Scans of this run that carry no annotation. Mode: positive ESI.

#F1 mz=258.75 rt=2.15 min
strong (>30%): 72.01 171.81 174.85 182.86 198.78 200.81 216.25 218.79 238.77 240.79

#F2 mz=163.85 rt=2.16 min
strong (>30%): 108.39 114.92 115.89 125.40 131.92 133.89 133.92 137.88 142.89 145.92

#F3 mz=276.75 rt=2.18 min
strong (>30%): 152.85 163.83 183.79 198.80 200.91 218.80 234.80 236.79 254.25 267.74

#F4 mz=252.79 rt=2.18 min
strong (>30%): 128.86 158.79 181.40 198.80 199.79 206.54 216.80 234.79 235.78 252.78

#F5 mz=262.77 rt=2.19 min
strong (>30%): 148.88 164.86 165.79 198.80 213.79 218.79 222.31 234.79 238.76 245.78

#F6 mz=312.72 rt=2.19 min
strong (>30%): 196.80 258.72 259.73 269.74 276.72 277.71 278.73 278.76 291.71 294.72

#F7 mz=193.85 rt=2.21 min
strong (>30%): 105.99 116.85 121.86 122.86 134.85 138.86 146.83 146.87 170.85 170.92

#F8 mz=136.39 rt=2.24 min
strong (>30%): 120.85 134.85
medium (5-30%): 119.54 133.89

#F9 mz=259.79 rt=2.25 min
strong (>30%): 47.38 197.87 198.54 198.79 212.79 216.79 218.79 233.90 234.79 252.79

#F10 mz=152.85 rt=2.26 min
strong (>30%): 70.39 106.00 116.85 134.85
medium (5-30%): 135.84 152.85

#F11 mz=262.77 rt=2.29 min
strong (>30%): 52.49 92.74 102.02 106.72 180.81 198.80 216.80 232.79 234.79 244.77

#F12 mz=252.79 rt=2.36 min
strong (>30%): 198.80 216.79 234.79
medium (5-30%): 62.46 63.03 133.64 174.87 204.78 234.98 252.78

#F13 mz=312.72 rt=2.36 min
strong (>30%): 83.23 207.74 258.73 269.24 273.21 276.72 277.72 294.72 295.71 296.72

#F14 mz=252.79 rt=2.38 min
strong (>30%): 199.79 216.80 234.79
medium (5-30%): 140.82 164.87 198.79 201.80 203.29 214.24 218.79

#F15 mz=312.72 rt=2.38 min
strong (>30%): 67.45 148.96 193.79 246.71 294.72 295.73
medium (5-30%): 176.86 242.98 276.72 278.72

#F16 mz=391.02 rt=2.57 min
strong (>30%): 148.92 242.24 277.43 284.69 300.30 313.68 328.18 368.10
medium (5-30%): 220.89 356.63

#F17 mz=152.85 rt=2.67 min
strong (>30%): 52.80 116.85 117.86 134.85 152.85 152.86

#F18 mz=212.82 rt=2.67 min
strong (>30%): 97.89 133.89 134.86 194.81
medium (5-30%): 79.87 99.58 106.89 118.85 124.89 152.85

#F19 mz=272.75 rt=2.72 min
strong (>30%): 103.21 196.22 198.80 200.82 232.95 234.79 242.76
medium (5-30%): 178.83 212.78 218.81

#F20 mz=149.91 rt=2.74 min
strong (>30%): 101.88 116.85 126.10 134.85 135.02 135.85

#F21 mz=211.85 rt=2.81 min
strong (>30%): 97.89 106.89 115.89 116.85 133.89 138.87 143.39 158.88 163.85 173.36

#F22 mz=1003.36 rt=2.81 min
strong (>30%): 442.00 751.17 829.04 861.03 868.07 943.34
medium (5-30%): 61.65 538.12 944.34 944.40

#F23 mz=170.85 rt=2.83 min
strong (>30%): 57.74 88.90 96.93 100.21 129.92 133.89 134.85 142.89 143.89 152.85

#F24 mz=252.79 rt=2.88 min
strong (>30%): 49.88 174.87 178.89 198.80 209.81 216.79 230.85 234.74 234.79 252.78

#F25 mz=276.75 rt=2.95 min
strong (>30%): 234.79
medium (5-30%): 125.13 134.85 157.97 161.39 176.77 183.80 198.80 216.80 238.76

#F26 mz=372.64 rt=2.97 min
strong (>30%): 98.98 131.00 262.76 275.72 277.94 278.69 287.30 288.66 288.74 354.65

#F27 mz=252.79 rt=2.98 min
strong (>30%): 234.79 252.78
medium (5-30%): 158.46 188.83 198.80 212.85 216.79 216.82 218.77 236.79

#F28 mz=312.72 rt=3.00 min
strong (>30%): 81.47 106.85 182.89 213.79 236.71 242.75 262.24 277.89 294.72 295.71

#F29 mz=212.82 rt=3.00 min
strong (>30%): 97.89 106.89 115.89 116.89 120.88 122.89 124.89 133.89 142.87 142.89

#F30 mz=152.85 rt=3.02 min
strong (>30%): 51.09 74.90 116.85 134.85
medium (5-30%): 107.09 123.70 142.38 152.85

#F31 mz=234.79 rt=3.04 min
strong (>30%): 88.75 132.82 151.82 158.86 168.81 174.86 200.79 216.79 218.83 234.79

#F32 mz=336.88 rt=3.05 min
strong (>30%): 138.91 190.97 218.80 224.78 258.72 260.74 276.72 278.71 294.72 327.66

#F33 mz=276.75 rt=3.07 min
strong (>30%): 58.40 78.22 116.85 134.85 134.87 152.85 198.80 200.79 232.79 234.79

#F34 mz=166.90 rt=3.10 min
strong (>30%): 98.39 101.94 120.00 133.89 136.96 152.85
medium (5-30%): 115.89 116.85 151.89 154.48

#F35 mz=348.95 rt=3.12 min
strong (>30%): 128.97 169.84 196.78 214.77 222.77 269.74 335.13 348.94
medium (5-30%): 234.80 258.20

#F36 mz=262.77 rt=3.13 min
strong (>30%): 136.84 138.87 170.85 183.31 198.80 203.78 233.29 234.79 237.77
medium (5-30%): 150.95

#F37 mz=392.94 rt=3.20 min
strong (>30%): 392.94
medium (5-30%): 119.27 136.69 205.32 211.90 254.38 257.76 260.82 326.70 372.94

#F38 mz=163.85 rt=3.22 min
strong (>30%): 97.90 116.85 119.95 124.89 128.97 129.92 133.89 134.86 143.38 153.38

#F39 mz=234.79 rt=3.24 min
strong (>30%): 121.85 122.89 124.89 150.87 164.85 167.79 168.81 216.79 230.77 234.79

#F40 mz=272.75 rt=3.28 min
strong (>30%): 158.45 173.82 186.79 186.88 206.75 216.79 218.83 234.79 238.78 241.98

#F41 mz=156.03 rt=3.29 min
strong (>30%): 106.85 106.89 106.92 115.90 124.81 124.90 133.89 134.40 142.89
medium (5-30%): 120.86

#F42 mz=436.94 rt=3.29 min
strong (>30%): 436.94
medium (5-30%): 186.00 320.68 321.19 359.20 360.89 390.59 391.19 397.67 415.58

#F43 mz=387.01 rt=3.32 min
strong (>30%): 204.99 294.25
medium (5-30%): 265.23 279.15 298.20 300.69 329.67 338.90 352.64 364.67

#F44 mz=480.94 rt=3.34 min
strong (>30%): 480.94
medium (5-30%): 113.92 266.87 292.69 296.49 329.67 346.62 355.86 378.61 478.95

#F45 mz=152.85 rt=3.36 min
strong (>30%): 67.13 113.89 116.85 125.59 134.85 152.85
medium (5-30%): 135.85

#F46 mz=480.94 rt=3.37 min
strong (>30%): 480.94
medium (5-30%): 150.97 171.96 294.95 343.58 355.62 368.83 377.62 393.21 415.61

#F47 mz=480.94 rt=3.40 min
strong (>30%): 480.94
weak (<5%): 60.80 221.79 270.45 300.33 342.71 346.63 401.03 408.70 466.80

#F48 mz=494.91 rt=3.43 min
strong (>30%): 343.16 494.91
medium (5-30%): 180.86 202.89 231.86 329.15 342.14 362.62 436.35 461.47

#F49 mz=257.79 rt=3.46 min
strong (>30%): 132.98 184.81 199.80 200.87 204.77 210.78 212.79 234.79 236.79
medium (5-30%): 193.34

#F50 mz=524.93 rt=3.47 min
strong (>30%): 524.93
medium (5-30%): 156.02 159.94 292.69 317.02 381.57 395.25 448.37 460.81 472.53

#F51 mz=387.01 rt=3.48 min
strong (>30%): 178.00 204.99
medium (5-30%): 132.55 212.92 222.85 239.93 299.70 304.60 308.77 386.98

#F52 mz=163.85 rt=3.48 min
strong (>30%): 99.89 106.89 115.89 124.24 124.89 139.94 142.89 143.39 156.37 163.85

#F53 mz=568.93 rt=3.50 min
strong (>30%): 568.93
medium (5-30%): 71.54 301.49 339.25 399.16 433.62 479.04 479.52 516.83 569.01

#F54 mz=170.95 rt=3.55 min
strong (>30%): 74.38 88.90 98.91 116.85 117.85 118.85 124.63 124.89 133.89 155.93

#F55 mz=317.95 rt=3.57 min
strong (>30%): 136.95 158.82 165.98 168.91 178.79 212.94 250.73 256.10 286.72 315.45

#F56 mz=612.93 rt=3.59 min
strong (>30%): 612.93
medium (5-30%): 158.98 405.58 421.57 461.04 462.00 465.04 470.45 550.70 558.40

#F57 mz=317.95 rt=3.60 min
strong (>30%): 133.00 204.99 256.10 258.81 261.24 270.22 284.21 293.45 315.95 317.72

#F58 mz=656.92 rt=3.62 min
strong (>30%): 656.93
medium (5-30%): 133.00 266.43 269.96 282.73 313.44 336.98 388.63 518.97 586.76

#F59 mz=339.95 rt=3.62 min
strong (>30%): 124.50 160.13 252.74 280.72 281.26 290.21 290.91 304.19 308.67 339.95

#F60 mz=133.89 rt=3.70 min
strong (>30%): 110.90 116.85 117.85 125.39
medium (5-30%): 80.36 108.55 123.71

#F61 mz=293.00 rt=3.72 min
strong (>30%): 192.99 193.96 197.49 211.96 229.95 230.95 238.95 247.95
medium (5-30%): 212.96 240.77

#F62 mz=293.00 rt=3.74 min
strong (>30%): 154.91 181.00 183.99 193.95 211.96 214.77 216.80 229.95 229.97 235.79

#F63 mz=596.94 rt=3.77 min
strong (>30%): 181.96 182.76 290.91 368.63 422.98 452.76 496.98 532.31 554.41 596.95

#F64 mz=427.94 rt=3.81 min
strong (>30%): 427.94
medium (5-30%): 133.01 143.98 224.95 338.05 383.12 389.58 424.94 425.44 425.56

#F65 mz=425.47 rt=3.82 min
strong (>30%): 119.01 133.00 165.98 230.75 277.72 307.84 341.66 363.64 366.63 423.93

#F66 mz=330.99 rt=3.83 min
strong (>30%): 129.92 205.74 218.32 224.19 260.76 267.76 269.71 280.20 290.70 330.98

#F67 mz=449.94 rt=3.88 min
strong (>30%): 151.00 174.46 189.00 228.79 296.68 312.67 340.97 411.74 447.97 448.00

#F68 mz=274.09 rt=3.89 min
strong (>30%): 50.64 70.16 168.80 186.81 187.13 216.79 221.77 234.80 252.79 274.10

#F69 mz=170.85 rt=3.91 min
strong (>30%): 72.96 73.07 116.85 124.48 124.98 129.94 131.92 132.32 134.85 135.98

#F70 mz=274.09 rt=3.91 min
strong (>30%): 61.51 158.82 198.79 216.80 234.79
medium (5-30%): 101.88 116.85 170.96 248.78 252.79

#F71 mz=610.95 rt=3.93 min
strong (>30%): 304.76 438.05 445.48 446.56 502.95 512.59 521.44 550.43 607.89 610.95

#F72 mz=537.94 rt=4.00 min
strong (>30%): 382.08 472.00 489.18 495.81 498.15 498.23 507.14 507.18 534.91 537.94

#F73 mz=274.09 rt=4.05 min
strong (>30%): 98.30 134.86 141.93 152.93 176.88 226.76 234.80 234.89 256.09 274.09

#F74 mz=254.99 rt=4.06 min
strong (>30%): 78.26 106.94 120.21 144.87 166.93 198.79 205.30 224.28 234.79 252.78

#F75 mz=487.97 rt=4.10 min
strong (>30%): 446.57 487.96
medium (5-30%): 176.99 306.93 352.76 393.58 404.56 422.53 428.56 469.98

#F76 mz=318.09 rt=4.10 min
strong (>30%): 101.89 112.00 116.24 177.28 194.78 207.89 256.09 260.74 270.24 299.70

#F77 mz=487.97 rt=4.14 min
strong (>30%): 284.25 304.70 315.98 316.68 326.68 335.26 410.57 421.04 444.21 487.97

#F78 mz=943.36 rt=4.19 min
strong (>30%): 194.49 801.01 943.37
medium (5-30%): 208.93 726.21 731.66 780.09 823.73 844.07 854.07

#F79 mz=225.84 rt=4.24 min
strong (>30%): 81.15 122.89 127.86 138.87 140.89 159.87 166.71 166.85 184.85 200.81

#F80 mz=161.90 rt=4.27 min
strong (>30%): 88.90 101.94 110.91 124.89 131.93 133.89 140.91
medium (5-30%): 156.91

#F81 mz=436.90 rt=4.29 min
strong (>30%): 162.72 181.07 245.72 250.70 265.81 289.71 290.93 350.61 433.96 436.90

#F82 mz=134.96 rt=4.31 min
strong (>30%): 95.01 116.85 120.86 121.01
medium (5-30%): 80.74 105.18 118.98 132.72 132.73

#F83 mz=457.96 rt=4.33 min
strong (>30%): 90.64 101.99 102.00 140.95 242.77 323.01 329.67 366.33 419.08 425.56

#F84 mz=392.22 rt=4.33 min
strong (>30%): 195.35 229.86 230.86 231.86 276.70 281.70 293.85 323.72 325.72 341.35

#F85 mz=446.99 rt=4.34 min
strong (>30%): 141.08 146.16 272.74 294.22 346.82 368.66 446.99
medium (5-30%): 172.85 346.66 349.06

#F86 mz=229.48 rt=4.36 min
strong (>30%): 92.99 97.93 140.96 143.90 164.93 175.87 183.83 184.93 199.84 200.81

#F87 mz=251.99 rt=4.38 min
strong (>30%): 138.87 148.89 172.86 173.96 185.78 198.80 201.81 216.80 234.79 235.79

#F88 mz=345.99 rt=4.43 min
strong (>30%): 158.01 229.99
medium (5-30%): 47.15 104.96 164.33 173.96 219.87 263.32 265.89 300.20

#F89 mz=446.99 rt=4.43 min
strong (>30%): 446.99
medium (5-30%): 106.74 279.76 309.98 337.03 339.98 350.08 358.64 378.31 382.61

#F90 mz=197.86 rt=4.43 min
strong (>30%): 64.98 122.87 138.86 140.86 155.84 156.86 174.86
medium (5-30%): 53.28 93.01 110.92

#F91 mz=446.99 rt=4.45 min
strong (>30%): 446.99
medium (5-30%): 123.04 175.89 239.88 242.75 261.74 308.72 323.65 375.55 386.98

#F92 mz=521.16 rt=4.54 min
strong (>30%): 133.00 339.25 451.20 460.20 480.15 480.66 498.16 498.26 504.57 507.16

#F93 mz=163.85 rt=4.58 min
strong (>30%): 88.89 97.89 106.89 116.86 120.86 122.01 133.89 142.88 155.93 163.80

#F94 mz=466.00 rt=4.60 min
strong (>30%): 159.01 227.99 243.01 319.03 337.03 412.01 413.01
medium (5-30%): 157.98 225.01 338.03

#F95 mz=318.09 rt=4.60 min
strong (>30%): 95.02 165.98 172.90 252.46 254.76 256.09 257.10 282.78 300.09 318.09

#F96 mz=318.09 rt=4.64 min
strong (>30%): 256.09
medium (5-30%): 97.04 102.02 151.42 196.97 221.47 248.78 256.13 257.10 258.43

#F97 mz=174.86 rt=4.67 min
strong (>30%): 114.98 138.86 139.86 142.87 156.86 174.85
medium (5-30%): 120.88 128.86 134.85 157.86

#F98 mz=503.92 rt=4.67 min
strong (>30%): 269.35 287.97 503.93
medium (5-30%): 328.29 341.00 383.60 400.54 400.78 444.54 501.87

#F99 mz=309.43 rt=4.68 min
strong (>30%): 55.97 198.86 230.73 231.78 233.04 234.97 244.72 262.23 262.95 270.73

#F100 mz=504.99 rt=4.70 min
strong (>30%): 505.00
medium (5-30%): 105.00 108.99 260.85 278.95 308.23 329.62 350.64 398.61 442.85

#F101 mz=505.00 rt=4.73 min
strong (>30%): 505.00
medium (5-30%): 64.51 214.78 286.76 345.16 417.23 449.97 473.19 504.94 505.09

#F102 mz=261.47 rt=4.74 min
strong (>30%): 158.95 173.98 182.29 202.98 215.45 218.79 236.79 238.79 244.78 253.78

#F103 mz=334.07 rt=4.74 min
strong (>30%): 132.01 146.02 272.08 276.72 294.73
medium (5-30%): 148.96 210.08 256.91 289.93 334.07

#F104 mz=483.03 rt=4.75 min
strong (>30%): 140.95 157.98 337.03 350.60 412.01
medium (5-30%): 194.99 293.02 296.06 397.32 430.02

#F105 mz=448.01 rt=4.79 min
strong (>30%): 145.00 187.02 201.03 214.03 255.31 305.90 319.03 328.90 337.03 412.00

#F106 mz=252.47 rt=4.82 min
strong (>30%): 133.47 144.00 145.98 161.48 174.48 183.48 230.48 234.47 243.47 252.79

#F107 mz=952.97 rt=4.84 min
strong (>30%): 487.97 488.97
medium (5-30%): 255.01 467.00 475.24 488.06 489.99 509.95 753.91 866.28

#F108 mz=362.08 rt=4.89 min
strong (>30%): 97.52 256.09 271.09 271.43 273.71 290.51 300.09 304.78 328.64 341.71

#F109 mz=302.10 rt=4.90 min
strong (>30%): 100.87 155.02 173.02 194.91 220.82 260.74 273.73 302.11
medium (5-30%): 149.53 250.08

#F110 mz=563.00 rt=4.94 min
strong (>30%): 562.99
medium (5-30%): 137.97 148.91 234.97 260.94 314.67 325.95 346.97 366.12 374.61

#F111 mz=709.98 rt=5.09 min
strong (>30%): 436.90 612.90
medium (5-30%): 183.96 242.30 339.72 381.63 436.97 437.91 555.40 666.55

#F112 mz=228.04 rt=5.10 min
strong (>30%): 77.20 98.90 120.88 122.89 138.87 140.87 140.96 153.35 156.87 174.83

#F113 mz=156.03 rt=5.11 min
strong (>30%): 64.27 88.89 115.89 116.85 117.13 124.89 133.89 134.85 138.86
medium (5-30%): 117.87

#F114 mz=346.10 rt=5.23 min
strong (>30%): 284.10
medium (5-30%): 142.15 172.89 203.76 258.12 259.11 260.88 281.70 282.69 346.09

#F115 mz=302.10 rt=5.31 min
strong (>30%): 106.02 231.29 256.09 284.10 302.10
medium (5-30%): 124.92 129.44 236.75 252.91 256.04

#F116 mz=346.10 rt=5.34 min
strong (>30%): 284.10
medium (5-30%): 98.91 183.58 268.72 269.74 274.76 284.68 285.11 285.14 346.10

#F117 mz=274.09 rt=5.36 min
strong (>30%): 72.76 134.85 214.79 216.80 234.79 235.80 254.08
medium (5-30%): 123.05 130.91 138.43

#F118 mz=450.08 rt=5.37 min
strong (>30%): 107.02 167.75 197.98 229.87 300.09 317.69 321.05 374.72 439.97 450.07

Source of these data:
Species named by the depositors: Bryozoans and Tunicates
Mass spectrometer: maXis
Study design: Benthic interaction samples (mostly bryozoans and tunicates) were collected from ARMS plates in Moorea.
Preparation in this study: Extracted with ethyl acetate and methanol; UPLC-MS/MS on a Bruker maXis qTOF.
Run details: setting: ARMS plates, Moorea, Pacific Ocean; extract: ethyl acetate and methanol; method: UPLC-MS/MS qTOF maXis
Dataset: Moorea Interactions 2014 UPLC-MS/MS qTOF Maxis
